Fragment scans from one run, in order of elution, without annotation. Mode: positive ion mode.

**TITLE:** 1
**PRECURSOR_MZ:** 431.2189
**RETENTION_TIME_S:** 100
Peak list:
86.0585[54];
120.0813[32];
125.0697[21];
131.0616[18];
143.1193[25];
171.0784[28];
189.0891[23];
205.0829[23];
234.1131[24];
245.1015[17];
263.1067[23];
280.1199[100];
281.1185[17];
318.1295[67]

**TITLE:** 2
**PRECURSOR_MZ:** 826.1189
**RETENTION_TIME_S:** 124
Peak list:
188.0714[37];
189.0724[5];
205.0973[12];
622.0290[100];
623.0322[11];
624.0310[4]

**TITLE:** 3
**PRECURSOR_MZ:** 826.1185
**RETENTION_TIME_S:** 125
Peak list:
188.0707[40];
189.0744[4];
205.0974[13];
622.0300[100];
623.0306[16];
624.0363[3]

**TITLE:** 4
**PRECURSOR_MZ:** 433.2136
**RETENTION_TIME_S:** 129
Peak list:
102.0520[9];
136.0444[10];
136.9356[9];
146.0561[14];
173.0896[9];
179.0385[12];
188.0703[100];
189.0727[11];
206.0976[8];
221.1279[11];
260.9746[10];
280.0512[11];
286.1525[11];
324.1057[8]

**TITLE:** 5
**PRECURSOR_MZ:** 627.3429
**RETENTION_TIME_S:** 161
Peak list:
187.1432[19];
213.1618[11];
217.1318[11];
316.1355[10];
319.0827[21];
337.1916[11];
351.2047[22];
376.2268[11];
379.1909[10];
450.2684[11];
495.2985[9];
608.3777[15];
624.0355[100];
625.0394[11]

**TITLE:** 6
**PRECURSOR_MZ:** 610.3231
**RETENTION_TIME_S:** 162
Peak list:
120.0801[49];
129.1004[59];
143.1171[37];
169.0968[25];
171.1125[34];
186.1236[34];
213.1254[21];
217.1346[100];
227.1039[39];
245.1252[35];
326.1683[21];
404.2128[22];
480.2466[31];
525.2664[39]

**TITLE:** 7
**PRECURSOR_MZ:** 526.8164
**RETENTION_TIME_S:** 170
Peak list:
86.0962[13];
127.0887[14];
155.0804[18];
187.1071[8];
229.1542[100];
274.1598[7];
284.1222[5];
284.1466[7];
362.0451[5];
376.2136[5];
397.2041[10];
410.2521[5];
442.2618[5];
523.3187[5]

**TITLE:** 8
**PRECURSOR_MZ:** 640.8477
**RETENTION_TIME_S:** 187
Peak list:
166.0629[46];
194.0804[51];
213.1285[40];
215.1369[36];
260.1002[42];
300.9824[38];
369.2080[66];
428.2548[44];
463.2737[38];
581.3947[37];
602.0190[72];
622.0457[100];
623.0269[42];
637.2697[42]

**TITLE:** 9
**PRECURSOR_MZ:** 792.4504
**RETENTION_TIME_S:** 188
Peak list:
86.1010[22];
136.0767[21];
213.1229[100];
214.1251[19];
230.1193[28];
308.1915[18];
312.1792[15];
340.1624[23];
638.3447[17];
662.8835[17];
683.7416[15];
729.9340[15];
772.5081[15];
788.3956[16]

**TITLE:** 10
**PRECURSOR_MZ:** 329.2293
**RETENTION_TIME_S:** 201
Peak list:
83.0865[11];
107.8967[9];
132.0458[10];
140.0529[10];
152.8874[9];
215.1065[9];
225.0559[11];
228.9809[11];
244.0793[13];
258.8605[10];
269.0509[9];
296.8649[10];
327.1114[16];
329.2311[100]

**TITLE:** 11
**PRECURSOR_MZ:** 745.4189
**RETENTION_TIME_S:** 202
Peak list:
169.1337[39];
171.1149[10];
183.1488[9];
229.1556[66];
310.2139[11];
338.1298[35];
409.2099[37];
411.2072[10];
437.2032[100];
526.8216[14];
550.2789[20];
551.2960[13];
624.8743[26];
685.1835[11]

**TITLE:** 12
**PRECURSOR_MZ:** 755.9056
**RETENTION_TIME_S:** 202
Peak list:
86.0942[11];
248.1495[9];
380.1753[9];
382.2026[11];
496.2674[10];
510.7874[8];
556.1075[9];
565.8229[10];
568.4011[12];
580.3467[10];
583.0052[9];
645.2401[10];
684.3698[8];
755.9075[100]

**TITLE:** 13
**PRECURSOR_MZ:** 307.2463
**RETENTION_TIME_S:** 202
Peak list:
80.0506[7];
89.0722[4];
92.0491[28];
108.0439[58];
113.0571[4];
127.0508[4];
141.0545[7];
154.0610[12];
155.0681[5];
156.0126[34];
156.0773[100];
173.0572[4];
218.0233[6];
245.1048[12]

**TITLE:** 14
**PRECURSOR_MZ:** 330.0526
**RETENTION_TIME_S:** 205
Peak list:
152.0679[67];
155.1109[75];
177.0381[67];
185.8862[86];
192.0326[68];
220.9633[74];
240.1241[65];
244.0073[54];
248.8917[57];
263.9064[100];
266.8836[59];
266.9373[77];
269.8450[57];
297.9760[72]

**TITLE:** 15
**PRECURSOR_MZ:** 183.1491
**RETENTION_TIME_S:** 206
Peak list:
84.9389[11];
84.9638[18];
88.9293[12];
97.9680[100];
113.8784[13];
115.0076[11];
138.0549[15];
144.9639[17];
147.9850[11];
157.0607[13];
158.9678[12];
170.9599[13];
176.9772[11];
180.9407[12]

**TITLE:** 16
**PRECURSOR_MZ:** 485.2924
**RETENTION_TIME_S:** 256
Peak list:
145.1075[24];
166.1224[19];
187.1113[24];
197.1299[19];
224.8748[18];
227.1835[26];
303.1074[19];
313.2726[23];
337.2556[25];
369.9951[20];
412.2823[100];
413.2758[49];
430.2943[33];
470.2867[58]

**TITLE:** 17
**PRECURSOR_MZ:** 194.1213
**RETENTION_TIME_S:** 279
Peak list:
93.0718[8];
105.0718[15];
107.0520[31];
108.0552[12];
119.0843[9];
135.0444[100];
136.9336[14];
137.9546[9];
140.9496[11];
148.0759[10];
168.9236[10];
170.9545[8];
174.9823[9];
188.9236[8]

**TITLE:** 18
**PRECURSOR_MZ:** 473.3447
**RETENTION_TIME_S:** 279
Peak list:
76.9329[4];
113.0326[4];
128.1093[5];
155.0678[4];
167.0340[4];
175.9208[5];
211.1362[4];
222.9865[4];
266.9239[6];
268.9035[4];
352.8148[7];
410.0286[4];
452.2490[5];
473.3460[100]

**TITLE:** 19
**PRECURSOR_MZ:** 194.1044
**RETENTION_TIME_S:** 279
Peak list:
81.0686[7];
99.9860[7];
101.0034[6];
105.0686[7];
107.0469[43];
108.0525[18];
117.9343[6];
118.9177[6];
118.9335[6];
135.0433[100];
136.0501[20];
152.9983[7];
172.9521[7];
176.9510[6]

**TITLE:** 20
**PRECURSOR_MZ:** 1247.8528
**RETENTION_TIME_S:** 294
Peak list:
355.2639[5];
373.2742[10];
426.3224[7];
427.3259[5];
431.2774[100];
432.2812[27];
433.2856[4];
449.2871[6];
817.5837[4];
818.5869[5];
839.5660[65];
840.5685[34];
841.5722[9];
855.5317[5]

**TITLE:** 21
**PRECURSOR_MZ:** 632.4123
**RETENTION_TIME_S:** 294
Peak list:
337.2528[5];
355.2635[100];
356.2668[28];
373.2753[21];
374.2751[5];
431.2773[6];
447.2453[21];
448.2441[5];
465.2517[36];
466.2591[7];
483.2628[6]

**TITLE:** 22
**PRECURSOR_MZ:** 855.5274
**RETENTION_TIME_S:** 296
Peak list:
145.1006[4];
159.0883[4];
231.1286[4];
355.2592[11];
370.1803[4];
373.2721[8];
418.7686[4];
447.2405[46];
453.2738[4];
465.2541[32];
466.2544[4];
483.2650[17];
598.2334[4];
855.5345[100]

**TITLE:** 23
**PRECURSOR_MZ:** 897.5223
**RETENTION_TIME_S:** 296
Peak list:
80.9465[10];
355.2618[15];
356.2622[6];
373.2766[6];
431.2731[12];
432.2812[6];
447.2414[4];
453.2635[10];
489.2357[100];
490.2345[14];
491.2313[27];
492.2368[7];
651.3747[4];
856.5302[10]

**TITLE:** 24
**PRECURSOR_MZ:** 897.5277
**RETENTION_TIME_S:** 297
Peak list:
355.2599[13];
356.2631[7];
373.2799[7];
431.2739[14];
447.2423[7];
453.2589[29];
454.2624[6];
465.2534[7];
489.2336[100];
489.3102[9];
490.2321[19];
491.2305[22];
492.2334[9];
856.5594[7]

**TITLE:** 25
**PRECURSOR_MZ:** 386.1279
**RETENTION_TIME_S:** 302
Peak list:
140.1297[13];
144.0391[13];
156.0108[42];
157.0526[17];
175.1514[16];
229.1075[100];
230.1136[38];
231.1122[29];
237.9856[16];
320.1556[13];
332.9479[13];
358.8708[13];
360.9794[14];
386.1318[51]

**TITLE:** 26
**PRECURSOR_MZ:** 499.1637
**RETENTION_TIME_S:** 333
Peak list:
98.9702[12];
111.0449[11];
134.9636[12];
143.0015[15];
158.9993[11];
233.0521[19];
251.0653[12];
262.0285[17];
278.0784[13];
283.0197[12];
344.9291[11];
437.1910[100];
438.1940[23];
439.2040[11]

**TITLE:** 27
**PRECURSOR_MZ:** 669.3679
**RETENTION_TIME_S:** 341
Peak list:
133.9679[13];
353.3408[12];
388.9032[12];
399.7188[13];
407.0172[12];
427.3212[12];
446.9278[21];
495.2527[17];
497.9028[15];
512.9954[16];
552.7609[13];
555.6267[12];
593.5958[15];
669.3665[100]

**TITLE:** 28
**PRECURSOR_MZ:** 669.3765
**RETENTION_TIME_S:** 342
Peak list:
166.9393[10];
172.8800[10];
211.8629[9];
255.1665[10];
330.1735[9];
343.0167[10];
418.1374[10];
418.9912[9];
427.8550[10];
456.4939[10];
463.0303[11];
524.3952[12];
583.9557[11];
669.3724[100]

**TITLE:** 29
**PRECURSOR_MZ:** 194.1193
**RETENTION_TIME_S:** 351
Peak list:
77.0378[13];
107.0479[26];
122.1072[9];
135.0437[100];
136.0468[11];
147.0119[9];
149.0416[8];
150.9333[10];
170.9167[8];
174.8986[7];
175.0051[8];
179.9452[11];
188.9288[12];
194.1169[16]

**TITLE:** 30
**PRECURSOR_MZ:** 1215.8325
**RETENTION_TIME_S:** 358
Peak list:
431.2528[6];
437.2678[6];
823.5385[100];
824.5438[49];
825.5408[14];
826.5461[3];
827.5386[3];
829.5580[5]

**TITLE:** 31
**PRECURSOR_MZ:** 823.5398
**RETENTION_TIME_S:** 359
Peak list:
410.1906[8];
415.2832[7];
416.3091[6];
425.1882[6];
431.2512[26];
437.1940[9];
449.2506[23];
467.2694[28];
468.2854[8];
516.7084[6];
609.3771[8];
627.4010[8];
821.5316[8];
823.5375[100]

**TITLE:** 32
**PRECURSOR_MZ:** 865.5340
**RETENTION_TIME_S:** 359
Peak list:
82.0525[8];
169.9692[9];
338.2675[10];
357.2778[27];
415.2835[13];
437.2691[17];
438.2657[8];
473.2380[100];
474.2464[46];
475.2382[32];
478.2984[13];
628.3929[14];
720.3484[8];
824.5398[14]

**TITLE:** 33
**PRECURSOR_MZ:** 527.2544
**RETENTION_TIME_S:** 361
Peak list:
368.1868[15];
408.1805[16];
409.1757[16];
410.1830[19];
411.1950[100];
412.2158[26];
413.2061[21];
428.1981[44];
429.2106[59];
430.2107[26];
431.2429[17];
446.2101[34];
467.2664[15];
489.2096[19]

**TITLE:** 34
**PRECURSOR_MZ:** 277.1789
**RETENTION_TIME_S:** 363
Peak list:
136.9286[20];
142.0302[14];
146.0296[14];
147.0442[100];
154.9421[25];
165.0516[35];
181.9641[14];
184.0744[36];
190.9289[14];
192.9099[32];
202.8942[12];
205.9116[15];
215.0591[14];
252.0091[16]

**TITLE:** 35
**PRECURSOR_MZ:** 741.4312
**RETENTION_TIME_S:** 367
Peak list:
164.0727[11];
306.0129[11];
340.2114[13];
413.2081[11];
438.4508[11];
522.8428[11];
548.9607[12];
580.7086[14];
606.7875[11];
624.4330[12];
633.9020[16];
655.8884[13];
737.4972[18];
741.4306[100]

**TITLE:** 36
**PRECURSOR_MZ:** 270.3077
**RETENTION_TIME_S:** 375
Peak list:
85.0995[23];
137.0450[22];
141.9592[25];
180.9796[16];
185.0570[22];
185.9976[17];
186.2211[100];
188.9252[15];
195.1402[25];
201.9310[20];
212.9324[24];
213.1339[21];
218.8330[19];
254.2489[15]

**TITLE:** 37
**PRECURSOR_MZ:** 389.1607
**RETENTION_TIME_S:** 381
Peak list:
149.0233[18];
162.0064[21];
211.0236[56];
229.0348[75];
229.1273[16];
231.0296[33];
247.0461[56];
248.0439[34];
249.0409[35];
269.0448[25];
287.0548[100];
305.0648[73];
323.0770[83];
324.0765[15]

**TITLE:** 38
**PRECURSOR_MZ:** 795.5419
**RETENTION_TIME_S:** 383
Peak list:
116.0685[9];
164.9304[7];
183.9990[9];
184.0730[12];
346.7935[10];
394.2928[11];
411.1833[8];
440.2464[9];
553.0282[10];
641.3517[7];
772.8737[7];
776.3371[7];
777.3160[7];
795.5421[100]

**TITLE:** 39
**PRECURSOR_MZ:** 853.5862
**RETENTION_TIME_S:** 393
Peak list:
86.0969[6];
109.0994[7];
116.0736[9];
186.0791[7];
424.0514[8];
487.3183[6];
492.2571[6];
539.2435[6];
573.6974[6];
584.2577[6];
600.5646[7];
633.1956[7];
676.9310[6];
853.5828[100]

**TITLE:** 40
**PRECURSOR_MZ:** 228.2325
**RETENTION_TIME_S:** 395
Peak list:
81.0464[10];
93.0707[10];
96.9386[11];
102.0893[9];
105.0747[9];
105.9344[8];
116.9690[9];
118.9799[9];
126.9637[9];
136.9576[10];
155.9751[10];
163.9948[8];
172.1708[9];
228.2344[100]

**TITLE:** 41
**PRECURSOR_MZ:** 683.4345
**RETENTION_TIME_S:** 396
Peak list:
83.0620[7];
104.1073[8];
132.9883[6];
133.9759[8];
149.0408[7];
284.8073[8];
350.2391[7];
430.3061[9];
487.2935[6];
545.3040[7];
611.5479[8];
632.7235[7];
637.4427[8];
683.4342[100]

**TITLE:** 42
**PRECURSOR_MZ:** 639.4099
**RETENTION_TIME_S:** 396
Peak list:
104.1029[5];
106.9506[5];
117.9582[5];
124.0851[6];
262.8927[5];
304.1709[5];
345.2639[5];
347.1896[9];
416.0827[5];
428.3265[7];
441.2562[5];
442.8112[5];
637.1069[10];
639.4120[100]

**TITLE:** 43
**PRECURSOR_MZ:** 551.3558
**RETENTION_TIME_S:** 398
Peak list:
88.0769[10];
130.9996[8];
132.0978[12];
135.1227[11];
184.0789[11];
217.0837[10];
239.1141[10];
239.2331[11];
252.2733[17];
315.1899[9];
346.7901[9];
516.7657[8];
549.2789[10];
551.3579[100]

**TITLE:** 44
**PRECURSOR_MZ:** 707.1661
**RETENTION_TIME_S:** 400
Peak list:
184.0720[100];
185.0825[19];
208.0342[7];
213.0534[8];
223.0289[7];
317.2225[10];
342.1768[8];
377.1733[7];
389.9601[7];
396.2359[8];
396.2961[8];
413.8208[8];
421.2423[8];
707.1665[81]

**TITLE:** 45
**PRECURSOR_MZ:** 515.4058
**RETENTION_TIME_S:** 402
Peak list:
83.0603[100];
84.0655[3];
455.3331[19];
456.3430[6]

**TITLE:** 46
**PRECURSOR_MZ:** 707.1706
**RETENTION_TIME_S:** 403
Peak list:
115.0887[4];
151.0521[4];
157.0158[4];
179.1489[4];
184.0730[42];
223.0658[8];
255.1224[4];
257.1342[4];
359.0379[4];
419.0453[4];
464.2377[4];
466.2658[4];
565.5583[5];
707.1681[100]

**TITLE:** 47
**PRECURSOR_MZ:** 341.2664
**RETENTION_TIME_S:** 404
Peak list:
81.0713[12];
83.0858[17];
84.0881[12];
86.0614[13];
97.1020[11];
98.1053[9];
100.0732[10];
109.0989[7];
111.0781[8];
128.1081[8];
140.1168[7];
240.2685[10];
280.3026[10];
341.2651[100]

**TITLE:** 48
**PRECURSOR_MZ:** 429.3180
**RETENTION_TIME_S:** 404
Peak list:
85.1004[5];
135.1715[7];
149.0432[6];
158.9633[7];
167.1471[6];
169.0459[5];
184.0687[11];
212.0299[6];
285.2484[8];
294.1436[5];
309.3178[6];
345.8291[5];
399.2751[6];
429.3184[100]

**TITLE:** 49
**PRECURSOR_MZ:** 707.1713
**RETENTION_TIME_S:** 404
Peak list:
99.1191[5];
184.0748[33];
268.0581[4];
283.0553[6];
332.8769[4];
357.0645[4];
359.0377[4];
362.9364[4];
437.1985[4];
453.1327[4];
565.5560[12];
566.5546[4];
621.3684[4];
707.1669[100]

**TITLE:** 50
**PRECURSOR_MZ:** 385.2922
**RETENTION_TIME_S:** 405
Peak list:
82.9453[8];
83.0876[15];
115.0749[9];
140.1141[11];
153.9925[9];
182.9730[13];
261.0611[8];
298.2736[9];
322.3082[11];
327.1692[12];
335.1162[12];
350.2779[8];
383.2859[15];
385.2939[100]

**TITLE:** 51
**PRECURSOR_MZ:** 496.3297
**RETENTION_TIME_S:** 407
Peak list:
123.1175[8];
158.9630[18];
212.2399[12];
217.0886[9];
226.9498[13];
276.8300[9];
283.2754[10];
285.2173[13];
307.1331[11];
425.2164[10];
456.2886[9];
493.2292[17];
493.3182[10];
496.3291[100]

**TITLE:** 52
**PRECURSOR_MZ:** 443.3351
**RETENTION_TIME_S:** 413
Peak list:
90.9765[4];
111.0778[4];
118.9671[4];
184.0221[3];
184.0775[3];
184.2034[4];
250.9559[4];
251.1156[4];
315.1460[5];
315.7969[4];
320.1515[4];
343.8041[4];
409.7756[4];
443.3350[100]

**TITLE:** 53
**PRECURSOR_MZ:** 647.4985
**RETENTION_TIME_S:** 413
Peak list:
148.9287[7];
155.1444[7];
176.9929[7];
264.2692[22];
266.1714[27];
282.2851[12];
292.2961[7];
311.2956[51];
335.1954[36];
336.1985[14];
337.2033[10];
382.3275[18];
404.3134[6];
647.4954[100]

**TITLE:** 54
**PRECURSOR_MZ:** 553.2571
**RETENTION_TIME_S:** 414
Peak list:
80.9488[3];
169.9637[2];
176.1564[3];
181.0855[3];
203.1781[3];
287.1966[4];
312.2807[3];
419.1862[4];
420.1895[3];
420.2836[3];
550.6332[18];
551.2953[2];
551.6271[8];
553.2573[100]

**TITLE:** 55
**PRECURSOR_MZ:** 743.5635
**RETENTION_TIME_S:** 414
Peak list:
81.0624[1];
102.0725[2];
126.0548[1];
146.9870[2];
165.0000[2];
184.0734[15];
242.8530[1];
269.8693[2];
329.2809[1];
416.1029[2];
586.5966[2];
606.5534[2];
661.2239[1];
743.5648[100]

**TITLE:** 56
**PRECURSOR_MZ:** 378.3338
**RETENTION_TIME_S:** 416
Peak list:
94.0290[10];
104.1071[15];
121.0640[17];
140.9842[12];
143.0035[14];
173.0101[11];
174.9887[16];
184.0723[15];
189.0063[12];
196.9991[13];
199.0036[11];
205.0177[12];
223.1027[11];
378.3324[100]

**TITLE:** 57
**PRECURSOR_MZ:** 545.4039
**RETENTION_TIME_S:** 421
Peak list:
90.9747[4];
146.9037[4];
193.0862[4];
198.0105[5];
217.1234[4];
237.1831[5];
244.0782[4];
249.1698[4];
261.0685[5];
285.1324[4];
291.1975[3];
433.3105[4];
441.1918[4];
545.4053[100]

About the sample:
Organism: Parabacteroides goldsteinii
Mass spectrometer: maXis
Study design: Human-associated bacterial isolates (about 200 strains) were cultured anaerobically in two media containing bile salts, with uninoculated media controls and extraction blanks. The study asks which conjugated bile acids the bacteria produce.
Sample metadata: medium: fecal culture medium with bile salts; method: polar C18 reverse phase, positive ESI, maXis Q-ToF; extract: methanol; time: 72 h anaerobic incubation; strain: Parabacteroides goldsteinii CC87F; material: bacterial culture
Project: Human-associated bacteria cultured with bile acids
